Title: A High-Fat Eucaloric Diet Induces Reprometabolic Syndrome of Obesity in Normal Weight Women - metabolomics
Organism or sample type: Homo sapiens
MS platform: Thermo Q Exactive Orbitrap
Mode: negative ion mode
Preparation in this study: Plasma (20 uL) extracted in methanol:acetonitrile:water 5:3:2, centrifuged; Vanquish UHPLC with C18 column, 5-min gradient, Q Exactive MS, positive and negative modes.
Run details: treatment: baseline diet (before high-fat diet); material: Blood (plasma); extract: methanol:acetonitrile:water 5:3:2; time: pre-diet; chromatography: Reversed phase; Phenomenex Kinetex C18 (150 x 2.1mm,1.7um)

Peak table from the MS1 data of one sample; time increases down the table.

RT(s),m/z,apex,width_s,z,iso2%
92,851.013,3.8e4,5,-,-
92,471.034,3.4e4,6,-,-
92,539.021,3.1e4,6,-,-
92,656.998,3.0e4,4,-,-
92,797.042,2.6e4,2,-,-
92,808.967,2.5e4,3,-,-
92,865.030,2.5e4,4,-,-
92,176.046,2.3e4,2,-,-
92,165.041,2.2e4,3,-,-
92,126.055,2.1e4,21,-,-
92,68.781,2.1e4,4,-,-
92,118.968,1.7e4,5,-,-
92,209.014,1.4e4,2,-,-
92,83.010,1.7e4,5,-,-
93,590.989,3.7e5,7,1,-
93,224.023,3.4e5,7,-,-
93,345.016,2.2e5,10,1,-
93,210.007,2.1e5,7,-,-
93,113.980,1.5e5,10,-,-
93,769.011,1.2e5,5,1,-
93,754.996,1.2e5,6,1,-
93,427.019,1.1e5,7,-,-
93,124.000,9.1e4,7,-,-
93,293.012,7.5e4,7,-,-
93,389.031,6.2e4,6,-,-
93,171.001,5.7e4,10,-,-
93,116.971,5.0e4,18,-,-
93,490.981,4.8e4,7,-,-
93,141.026,4.6e4,6,-,-
93,67.986,4.5e4,9,-,-
93,577.976,4.5e4,8,-,-
93,792.973,4.2e4,7,-,-
93,96.019,4.1e4,19,-,-
93,290.991,3.9e4,7,-,-
93,73.015,3.8e4,47,-,-
93,574.994,3.5e4,7,-,-
93,114.030,2.9e4,41,-,-
93,155.032,2.8e4,7,-,-
93,621.024,2.8e4,4,-,-
93,291.024,2.8e4,3,-,-
93,292.003,2.6e4,9,-,-
93,139.014,2.6e4,2,-,-
93,156.040,2.5e4,4,-,-
93,141.064,2.5e4,3,-,-
93,553.037,2.4e4,2,-,-
93,84.021,2.3e4,10,-,-
93,67.224,2.3e4,6,-,-
93,141.003,2.2e4,5,-,-
93,173.006,2.2e4,3,-,-
93,112.990,2.1e4,9,-,-
93,332.004,2.1e4,9,-,-
93,422.993,1.9e4,3,-,-
93,153.066,1.7e4,5,-,-
93,99.976,1.6e4,2,-,-
93,698.910,1.6e4,3,-,-
94,340.990,2.7e4,10,-,-
94,140.034,2.0e4,3,-,-
94,263.013,2.9e5,10,-,-
94,633.036,2.1e5,6,1,-
94,127.005,1.7e5,9,-,-
94,716.997,1.6e5,4,1,-
94,688.966,1.6e5,6,1,-
94,674.951,1.2e5,5,1,-
94,715.039,1.0e5,6,-,-
94,227.101,9.8e4,5,-,-
94,731.013,7.4e4,3,-,-
94,82.002,7.0e4,8,-,-
94,185.017,6.5e4,6,-,-
94,142.011,5.9e4,12,-,-
94,852.972,5.9e4,3,-,-
94,109.985,5.1e4,8,-,-
94,702.026,4.1e4,6,-,-
94,128.045,3.9e4,7,-,-
94,124.014,3.7e4,2,-,-
94,137.046,3.3e4,6,-,-
94,122.023,3.1e4,2,-,-
94,377.092,3.0e4,5,-,-
94,876.933,3.0e4,4,-,-
94,162.066,2.9e4,5,-,-
94,504.996,2.8e4,6,-,-
94,215.009,2.8e4,6,-,-
94,277.987,2.3e4,10,-,-
94,780.916,2.2e4,2,-,-
94,97.026,2.1e4,3,-,-
94,309.105,2.0e4,5,-,-
94,99.044,2.0e4,7,-,-
94,180.041,2.0e4,3,-,-
94,109.003,1.8e4,2,-,-
95,485.004,3.7e5,4,1,8
95,620.979,3.3e5,6,1,12
95,634.994,3.0e5,4,-,-
95,567.007,2.7e5,5,1,-
95,606.963,2.2e5,6,-,-
95,127.995,2.1e5,8,-,-
95,702.982,2.0e5,4,1,11
95,126.995,1.8e5,9,-,-
95,649.010,1.4e5,4,1,-
95,126.996,1.4e5,3,-,-
95,650.968,9.6e4,5,-,-
95,113.992,6.6e4,7,-,-
